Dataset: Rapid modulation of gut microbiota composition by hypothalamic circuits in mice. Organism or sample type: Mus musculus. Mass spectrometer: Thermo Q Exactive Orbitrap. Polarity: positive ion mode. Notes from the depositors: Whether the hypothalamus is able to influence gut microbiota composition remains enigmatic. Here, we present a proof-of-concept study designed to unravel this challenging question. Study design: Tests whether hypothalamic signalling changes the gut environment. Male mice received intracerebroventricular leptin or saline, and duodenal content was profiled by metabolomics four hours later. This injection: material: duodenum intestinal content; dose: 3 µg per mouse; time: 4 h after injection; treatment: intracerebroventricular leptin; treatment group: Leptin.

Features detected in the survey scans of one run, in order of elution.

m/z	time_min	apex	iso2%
79.9897	0.10	2.2e5	-
212.0949	0.16	8.0e4	-
105.0423	0.21	1.0e6	-
64.0160	0.27	7.7e5	-
121.9743	0.27	9.2e4	-
105.9533	0.27	5.1e4	-
226.1647	0.27	4.1e4	-
227.1248	0.27	3.8e4	-
90.0549	0.32	8.6e5	-
148.9933	0.32	2.2e5	-
83.0814	0.32	1.0e5	-
139.9146	0.32	4.9e4	-
92.0368	0.32	4.9e4	-
83.0694	0.32	3.9e4	-
192.9444	0.32	3.7e4	-
251.9095	0.32	3.6e4	-
208.9183	0.32	3.2e4	-
83.0555	0.38	7.5e4	-
88.0392	0.49	9.1e5	-
82.0481	0.49	6.6e5	16
83.0803	0.49	1.6e5	-
81.0424	0.49	9.1e4	-
81.0643	0.49	4.8e4	-
103.0114	0.49	3.6e4	-
74.0964	0.54	1.0e6	-
83.0396	0.54	1.3e5	-
62.0603	0.54	6.3e4	-
95.0572	0.54	6.1e4	-
156.0720	0.54	4.1e4	-
98.0559	0.54	4.0e4	-
81.0412	0.54	3.2e4	-
116.0705	0.70	1.0e6	-
74.0964	0.70	9.4e5	-
108.0681	0.70	6.3e5	-
123.0552	0.70	2.4e5	-
95.0577	0.70	5.5e4	-
354.3362	0.92	1.0e5	-
165.0909	0.92	9.3e4	-
275.1421	0.98	1.3e6	-
171.1491	0.98	1.0e6	-
180.1018	0.98	6.3e5	-
139.1117	0.98	5.0e5	-
337.2369	0.98	4.2e5	-
179.0636	0.98	3.4e5	-
251.1850	0.98	2.8e5	-
212.1280	0.98	2.6e5	-
143.1066	0.98	1.7e5	-
324.2893	0.98	1.5e5	-
309.2420	0.98	1.5e5	-
321.2422	0.98	1.4e5	-
408.3101	0.98	8.0e4	-
223.1691	0.98	7.3e4	-
102.0549	0.98	5.9e4	-
353.3239	0.98	5.5e4	-
118.0650	0.98	5.1e4	-
146.1175	0.98	4.7e4	-
329.3238	0.98	4.6e4	-
60.0447	1.04	1.1e6	-
84.0574	1.04	1.1e6	-
151.0614	1.04	9.9e5	-
391.2838	1.04	8.7e5	-
239.1486	1.04	6.9e5	-
102.0913	1.04	6.1e5	-
300.2012	1.04	6.0e5	-
291.1699	1.04	4.8e5	-
342.2381	1.04	4.0e5	-
321.1474	1.04	3.6e5	-
425.3088	1.04	3.6e5	-
67.0418	1.04	3.2e5	-
277.1544	1.04	3.0e5	-
191.0847	1.04	1.9e5	-
259.1648	1.04	1.8e5	-
432.2802	1.04	1.7e5	-
520.3310	1.04	1.7e5	-
220.1330	1.04	1.4e5	-
186.1488	1.04	1.4e5	-
85.0841	1.04	9.9e4	-
564.3582	1.04	3.1e4	-
261.1264	1.09	8.9e5	-
279.1369	1.09	8.7e5	-
256.1751	1.09	8.6e5	-
210.1487	1.09	6.4e5	-
149.0743	1.09	5.2e5	-
314.2070	1.09	3.4e5	-
385.2441	1.09	2.6e5	-
413.2753	1.09	2.5e5	-
399.2598	1.09	2.3e5	-
300.1915	1.09	2.1e5	-
208.1331	1.09	2.0e5	-
360.2117	1.09	1.2e5	-
415.2543	1.09	7.2e4	-
284.1854	1.09	6.4e4	-
151.0964	1.15	6.8e5	-
168.1229	1.15	5.0e5	-
144.1018	1.15	4.9e5	-
136.1120	1.15	2.7e5	-
123.0851	1.15	1.7e5	-
124.0756	1.15	1.3e5	-
216.1957	1.15	7.6e4	-
116.0705	1.21	1.0e6	-
